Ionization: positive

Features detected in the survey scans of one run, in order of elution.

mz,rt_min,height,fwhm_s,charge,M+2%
974.350,6.81,2.8e1,4,-,-
599.180,6.90,2.3e1,4,-,-
1461.466,6.91,2.7e1,4,-,-
130.967,6.97,5.3e1,13,-,-
791.230,6.98,2.2e1,2,-,-
621.285,6.99,4.5e1,2,-,-
821.229,6.99,2.7e1,4,-,-
563.283,6.99,2.7e1,4,-,-
141.961,7.00,3.7e1,10,-,-
631.141,7.00,3.5e1,4,-,-
557.159,7.01,8.4e1,3,-,-
509.138,7.03,2.4e1,6,-,-
809.236,7.03,2.3e1,4,-,-
479.131,7.05,2.5e1,6,-,-
861.215,7.06,3.2e1,5,-,-
601.316,7.07,5.9e1,4,-,-
839.233,7.07,4.9e1,3,-,-
840.247,7.07,2.2e1,6,-,-
330.071,7.08,5.3e1,4,-,-
430.003,7.08,3.5e1,4,-,-
426.029,7.08,2.6e1,3,-,-
186.957,7.09,4.0e1,27,-,-
549.132,7.10,9.3e1,3,-,-
141.959,7.11,3.5e1,8,-,-
301.068,7.14,1.1e2,3,1,-
708.373,7.15,1.0e2,3,-,-
374.286,7.15,6.4e1,5,-,-
709.363,7.15,6.3e1,4,-,-
360.272,7.15,5.7e1,5,-,-
295.219,7.15,4.1e1,2,-,-
719.369,7.15,3.7e1,2,-,-
385.152,7.16,1.0e2,4,-,-
235.168,7.16,9.7e1,4,-,-
213.149,7.16,9.5e1,3,-,-
311.218,7.16,9.4e1,3,-,-
353.216,7.16,8.8e1,3,-,-
266.057,7.16,7.9e1,3,-,-
695.397,7.16,7.7e1,3,-,-
1091.492,7.16,7.4e1,3,-,-
594.287,7.16,6.8e1,2,1,-
346.258,7.16,6.2e1,3,-,-
307.085,7.16,5.8e1,4,-,-
267.066,7.16,5.5e1,5,-,-
682.417,7.16,4.9e1,3,-,-
265.219,7.16,3.9e1,4,-,-
721.361,7.16,3.0e1,3,-,-
1038.580,7.16,3.0e1,2,-,-
367.185,7.17,9.7e1,2,-,-
135.117,7.17,5.8e1,4,1,-
692.364,7.17,5.0e1,5,1,-
133.101,7.17,4.8e1,3,-,-
387.150,7.17,4.4e1,5,-,-
167.143,7.17,3.9e1,3,-,-
107.084,7.17,2.6e1,5,-,-
111.983,7.20,2.4e1,26,-,-
297.222,7.22,5.8e1,3,-,-
616.289,7.25,3.7e1,3,-,-
112.016,7.27,3.5e1,15,-,-
659.137,7.29,5.1e1,4,-,-
549.133,7.30,5.5e1,3,-,-
130.967,7.39,6.0e1,23,-,-
226.182,7.39,2.6e1,4,-,-
396.222,7.41,4.2e1,4,-,-
401.176,7.42,1.0e2,3,-,-
231.051,7.42,3.6e1,5,-,-
473.130,7.42,3.3e1,3,-,-
141.961,7.43,3.9e1,13,-,-
186.959,7.43,3.9e1,16,-,-
128.952,7.46,5.9e1,26,-,-
110.017,7.48,2.1e1,11,-,-
555.138,7.51,2.8e1,4,-,-
279.091,7.51,2.3e1,4,-,-
510.190,7.52,8.9e1,2,-,-
323.084,7.52,8.6e1,4,-,-
123.116,7.52,2.3e1,5,-,-
251.126,7.53,6.8e1,4,-,-
238.066,7.53,6.1e1,3,-,-
211.131,7.53,5.2e1,3,-,-
511.195,7.53,5.0e1,2,-,-
285.067,7.53,3.8e1,4,-,-
141.960,7.56,2.8e1,5,-,-
885.237,7.58,2.7e1,3,-,-
366.147,7.59,1.0e2,4,-,-
1098.549,7.59,8.5e1,3,1,-
596.297,7.59,7.0e1,3,1,14
135.115,7.59,6.5e1,4,-,-
167.142,7.59,5.8e1,4,-,-
696.380,7.59,2.9e1,3,-,-
722.400,7.59,2.8e1,3,-,-
625.463,7.59,1.1e2,3,1,-
159.114,7.59,1.0e2,4,-,-
713.402,7.59,8.7e1,3,-,-
348.274,7.59,7.6e1,3,-,-
1045.643,7.59,7.3e1,2,-,-
699.428,7.59,6.5e1,2,1,-
362.290,7.59,5.3e1,4,-,-
589.442,7.59,5.1e1,3,-,-
151.111,7.59,5.1e1,3,-,-
723.404,7.59,4.7e1,3,-,-
179.142,7.59,4.7e1,4,-,-
107.084,7.59,2.7e1,3,-,-
253.069,7.59,2.4e1,3,-,-
133.101,7.60,6.8e1,3,-,-
376.304,7.60,5.3e1,5,-,-
426.167,7.60,3.6e1,4,-,-
705.441,7.60,2.2e1,2,-,-
481.310,7.61,6.3e1,3,-,-
367.150,7.61,4.2e1,4,-,-
389.162,7.61,3.9e1,5,-,-
121.104,7.61,2.5e1,5,-,-
883.474,7.61,2.4e1,3,-,-
612.291,7.62,6.4e1,4,1,-
165.127,7.62,6.1e1,3,-,-
257.228,7.62,3.0e1,3,-,-
186.958,7.62,2.6e1,4,-,-
147.117,7.63,4.2e1,3,-,-
598.313,7.67,5.5e1,3,-,-
599.321,7.67,4.8e1,4,-,-
749.289,7.69,1.1e2,4,-,-
480.235,7.69,1.0e2,3,-,-
761.298,7.69,5.0e1,3,-,-
280.094,7.69,2.9e1,4,-,-
135.116,7.70,9.6e1,4,1,-
121.100,7.70,7.7e1,4,-,-
481.244,7.70,6.0e1,3,-,-
105.069,7.70,5.9e1,4,-,-
740.348,7.70,5.8e1,4,-,-
467.268,7.70,5.7e1,5,-,-
752.320,7.70,5.1e1,4,-,-
1462.677,7.70,4.3e1,3,-,-
1463.701,7.70,4.0e1,3,-,-
681.414,7.70,3.5e1,3,1,-
107.082,7.70,3.4e1,5,-,-
167.143,7.70,3.2e1,4,-,-
718.365,7.70,2.3e1,3,-,-
750.308,7.70,8.8e1,4,1,-
504.212,7.70,5.1e1,3,-,-
268.075,7.70,4.3e1,5,-,-
536.147,7.70,3.0e1,5,-,-
238.151,7.70,2.9e1,4,-,-
268.080,7.71,3.6e1,3,-,-
566.308,7.75,3.5e1,4,-,-
141.961,7.76,4.3e1,14,-,-
130.967,7.80,5.8e1,50,-,-
186.959,7.80,4.1e1,13,-,-
115.964,7.81,2.2e1,25,-,-
351.210,7.83,6.8e1,3,-,-
293.213,7.83,4.3e1,3,-,-
853.193,7.85,2.5e1,3,-,-
679.260,7.91,7.2e1,5,-,-
680.265,7.92,9.2e1,4,1,99
684.256,7.92,5.5e1,4,-,-
617.223,7.93,4.1e1,4,-,-
249.058,7.93,2.6e1,4,-,-
643.251,7.93,2.6e1,3,-,-
1222.551,7.94,5.3e1,3,1,-
623.263,7.94,3.0e1,5,-,-
1191.616,7.95,7.6e1,2,1,33
302.258,7.95,7.0e1,4,-,-
630.381,7.95,3.6e1,3,-,-
312.113,7.95,2.4e1,5,-,-
1186.668,7.96,4.6e1,3,1,-
514.274,7.96,4.4e1,4,-,-
275.198,7.96,4.1e1,4,-,-
513.287,7.97,1.1e2,5,-,-
565.290,7.97,5.1e1,3,-,-
110.019,7.97,2.2e1,6,-,-
486.286,7.97,2.2e1,4,-,-
547.286,7.97,9.4e1,4,1,-
605.288,7.97,6.9e1,3,-,-
636.223,7.97,6.4e1,3,1,-
186.958,8.02,4.3e1,28,-,-
679.266,8.06,4.8e1,3,-,-
301.250,8.07,9.8e1,3,-,-
607.305,8.07,4.2e1,4,-,-
257.226,8.07,3.4e1,3,-,-
283.246,8.07,2.7e1,4,-,-
885.232,8.08,3.3e1,3,-,-
110.017,8.10,2.3e1,10,-,-
149.025,8.15,3.6e1,4,-,-
181.160,8.16,2.4e1,2,-,-
569.168,8.19,3.6e1,3,-,-
141.959,8.20,4.7e1,27,-,-
275.200,8.29,2.2e1,7,-,-
181.120,8.38,2.2e1,3,-,-
353.230,8.41,7.2e1,3,-,-
547.288,8.44,7.2e1,3,-,-
299.237,8.45,4.7e1,4,-,-
637.224,8.45,3.6e1,2,-,-
600.335,8.45,3.6e1,3,-,-
497.303,8.45,2.3e1,5,-,-
128.951,8.46,5.1e1,65,-,-
186.959,8.48,4.3e1,12,-,-
111.983,8.49,2.9e1,7,-,-
113.964,8.51,6.2e1,102,-,-
141.962,8.52,4.6e1,22,-,-
130.968,8.57,5.5e1,37,-,-
130.966,8.63,5.1e1,4,-,-
154.991,8.72,2.3e1,14,-,-
141.961,8.78,4.2e1,30,-,-
186.956,8.80,4.9e1,19,-,-
111.978,8.81,2.2e1,4,-,-
230.248,8.82,2.6e1,4,-,-
130.966,8.83,4.6e1,9,-,-
110.017,8.85,2.5e1,61,-,-
235.169,8.89,3.8e1,4,-,-
293.207,8.89,2.3e1,4,-,-
334.231,8.90,9.9e1,3,-,-
257.187,8.90,3.1e1,5,-,-
111.983,8.94,2.3e1,5,-,-
291.192,9.00,2.5e1,3,-,-
111.979,9.00,2.2e1,4,-,-
186.955,9.01,3.5e1,6,-,-
130.965,9.02,4.4e1,5,-,-
154.992,9.06,2.2e1,10,-,-
433.242,9.10,1.0e2,5,1,-
486.095,9.11,7.9e1,4,-,-
487.099,9.11,4.6e1,5,-,-
366.039,9.11,2.8e1,4,-,-
127.040,9.11,2.2e1,3,-,-
489.233,9.12,9.0e1,2,-,-
425.133,9.12,8.2e1,4,-,-
281.103,9.12,7.4e1,4,-,-
827.269,9.12,7.3e1,3,1,-
147.065,9.12,3.7e1,5,-,-
440.091,9.12,3.3e1,4,-,-
321.043,9.12,2.5e1,5,-,-
119.050,9.12,2.3e1,5,-,-
369.168,9.12,8.1e1,4,-,-
826.263,9.12,7.7e1,3,-,-
391.287,9.17,4.5e1,6,-,-
258.243,9.18,4.5e1,3,-,-
141.963,9.19,4.0e1,6,-,-
100.507,9.20,2.6e1,11,-,-
128.952,9.21,4.6e1,17,-,-
277.183,9.25,2.6e1,4,-,-
111.985,9.25,2.5e1,14,-,-
186.958,9.26,3.8e1,17,-,-
141.958,9.30,3.1e1,6,-,-
288.291,9.40,4.8e1,4,-,-
186.959,9.41,3.9e1,15,-,-
130.967,9.42,4.6e1,55,-,-
139.988,9.42,2.4e1,14,-,-
141.960,9.45,3.9e1,7,-,-
316.288,9.48,2.9e1,5,-,-
128.952,9.52,4.2e1,34,-,-
141.963,9.55,4.7e1,7,-,-
333.204,9.57,2.5e1,4,-,-
115.965,9.60,2.6e1,39,-,-
110.018,9.60,2.6e1,20,-,-
154.991,9.62,2.4e1,7,-,-
141.958,9.65,3.9e1,8,-,-
100.507,9.68,2.3e1,29,-,-
275.197,9.72,3.1e1,6,-,-
333.205,9.72,3.1e1,3,-,-
1179.626,9.77,6.0e1,6,-,-
947.278,9.77,2.2e1,5,-,-
943.894,9.78,4.2e1,5,-,-
1191.622,9.78,3.7e1,7,-,-
139.986,9.78,2.5e1,9,-,-
1178.870,9.78,2.1e1,5,-,-
1179.384,9.78,6.2e1,5,2,-
953.298,9.78,4.3e1,7,-,-
944.296,9.78,2.8e1,7,-,-
1179.372,9.79,5.2e1,7,2,-
1179.130,9.79,5.0e1,6,1,-
953.087,9.79,4.3e1,5,-,-
1191.372,9.79,4.2e1,6,2,-
943.498,9.79,3.7e1,5,1,-
943.693,9.79,3.6e1,7,1,-
953.888,9.79,2.9e1,3,-,-
946.698,9.79,2.5e1,4,-,-
1192.116,9.79,2.1e1,6,-,-
953.696,9.80,3.3e1,7,1,-
1183.642,9.80,2.5e1,6,-,-
944.092,9.81,3.4e1,6,-,-
948.091,9.81,2.4e1,5,-,-
154.992,9.86,2.3e1,5,-,-
128.950,9.91,4.6e1,8,-,-
141.965,9.91,3.2e1,5,-,-
139.988,9.96,2.2e1,6,-,-
446.251,10.07,7.5e1,4,-,-
437.191,10.07,7.5e1,4,-,-
139.984,10.15,2.5e1,3,-,-
186.958,10.16,3.5e1,13,-,-
130.968,10.16,3.4e1,17,-,-
293.209,10.17,2.7e1,5,-,-
346.294,10.18,7.2e1,3,-,-
128.951,10.20,3.8e1,16,-,-
1032.532,10.23,6.8e1,8,-,-
141.964,10.25,3.7e1,5,-,-
115.967,10.26,2.4e1,6,-,-
191.182,10.28,2.6e1,3,-,-
297.240,10.28,2.4e1,4,-,-
360.308,10.29,9.2e1,5,-,-
135.117,10.30,3.7e1,4,-,-
673.307,10.33,8.5e1,5,-,-
571.238,10.33,8.0e1,5,-,-
575.261,10.33,4.8e1,5,-,-
703.351,10.33,4.2e1,5,-,-
728.292,10.33,3.8e1,5,1,-
406.177,10.33,3.2e1,5,-,-
662.351,10.33,2.7e1,3,-,-
674.297,10.33,2.4e1,4,-,-
667.270,10.33,2.3e1,3,-,-
627.244,10.33,2.3e1,4,-,-
368.141,10.33,1.0e2,6,1,-
1354.741,10.33,9.9e1,3,-,-
1335.723,10.33,8.9e1,5,1,41
1409.668,10.33,5.8e1,3,-,-
1720.866,10.33,5.2e1,2,-,-
615.296,10.33,4.7e1,5,-,-
568.228,10.33,4.5e1,5,-,-
279.228,10.33,4.0e1,3,-,-
593.254,10.33,3.9e1,5,-,-
309.206,10.33,3.7e1,4,-,-
1070.469,10.33,3.1e1,3,1,-
772.298,10.33,3.0e1,4,-,-
269.176,10.33,2.9e1,7,-,-
616.310,10.33,2.8e1,2,-,-
741.283,10.33,2.4e1,4,-,-
732.787,10.33,2.3e1,3,-,-
707.318,10.34,9.4e1,4,2,-
569.234,10.34,6.6e1,3,-,-
703.829,10.34,4.7e1,4,-,-
479.299,10.34,3.6e1,2,-,-
365.648,10.34,3.0e1,5,-,-
358.155,10.34,2.9e1,3,-,-
471.258,10.34,2.3e1,3,-,-
779.295,10.35,3.7e1,5,-,-
716.334,10.35,2.8e1,5,-,-
474.245,10.38,3.6e1,6,-,-
381.257,10.39,4.9e1,5,-,-
110.018,10.41,3.3e1,13,-,-
128.951,10.41,3.1e1,7,-,-
186.962,10.42,3.5e1,10,-,-
139.987,10.42,2.7e1,6,-,-
111.519,10.44,2.4e1,31,-,-
498.264,10.45,4.0e1,4,-,-
1033.505,10.45,2.8e1,5,-,-
336.262,10.47,3.9e1,5,-,-
128.954,10.47,3.3e1,4,-,-
181.123,10.49,4.1e1,4,-,-
213.148,10.49,3.6e1,6,-,-
617.231,10.49,5.3e1,4,1,-
545.270,10.49,3.6e1,4,-,-
546.277,10.49,3.5e1,3,2,-
184.073,10.49,2.7e1,5,-,-
452.237,10.50,8.6e1,4,1,-
412.211,10.50,5.6e1,5,-,-
240.100,10.50,3.9e1,4,-,-
286.622,10.50,2.9e1,4,-,-
287.620,10.50,2.4e1,5,-,-
333.147,10.50,2.2e1,4,-,-
128.951,10.55,3.3e1,5,-,-
480.303,10.55,3.7e1,4,-,-
186.955,10.56,2.4e1,4,-,-
285.117,10.58,2.8e1,5,-,-
367.645,10.59,5.6e1,5,-,-
366.144,10.59,4.8e1,7,2,-
697.376,10.59,3.9e1,3,-,-
426.255,10.59,3.3e1,3,-,-
779.300,10.59,3.0e1,4,-,-
716.325,10.59,2.3e1,6,-,-
593.239,10.60,5.2e1,4,-,-
358.152,10.60,3.9e1,5,-,-
286.120,10.60,3.3e1,5,-,-
731.789,10.60,3.1e1,4,-,-
1069.463,10.60,2.3e1,3,2,-
707.317,10.60,9.7e1,5,2,-
673.303,10.60,9.1e1,5,1,-
733.286,10.60,6.6e1,7,-,-
633.279,10.60,6.3e1,3,-,-
309.200,10.60,4.9e1,5,-,-
569.240,10.60,4.8e1,5,1,82
568.234,10.60,3.7e1,4,-,-
479.296,10.60,3.6e1,3,-,-
279.232,10.60,3.0e1,6,-,-
229.146,10.60,2.9e1,5,-,-
368.648,10.60,2.8e1,6,-,-
627.252,10.60,2.8e1,4,-,-
1001.471,10.60,2.3e1,3,-,-
1406.653,10.61,8.8e1,3,1,48
368.141,10.61,7.7e1,5,-,-
1380.689,10.61,6.8e1,3,2,-
1271.646,10.61,5.1e1,3,1,33
366.139,10.61,4.8e1,5,2,-
269.175,10.61,3.7e1,5,-,-
668.336,10.61,3.2e1,4,-,-
263.234,10.61,3.1e1,5,-,-
839.415,10.61,2.9e1,4,-,-
1048.514,10.61,2.6e1,3,1,-
735.285,10.63,3.7e1,4,-,-
596.289,10.63,3.3e1,6,-,-
578.271,10.63,2.6e1,6,-,-
468.311,10.64,7.5e1,5,1,-
617.264,10.65,6.6e1,4,-,-
186.961,10.65,3.1e1,3,-,-
128.955,10.65,2.7e1,6,-,-
304.295,10.65,2.6e1,3,-,-
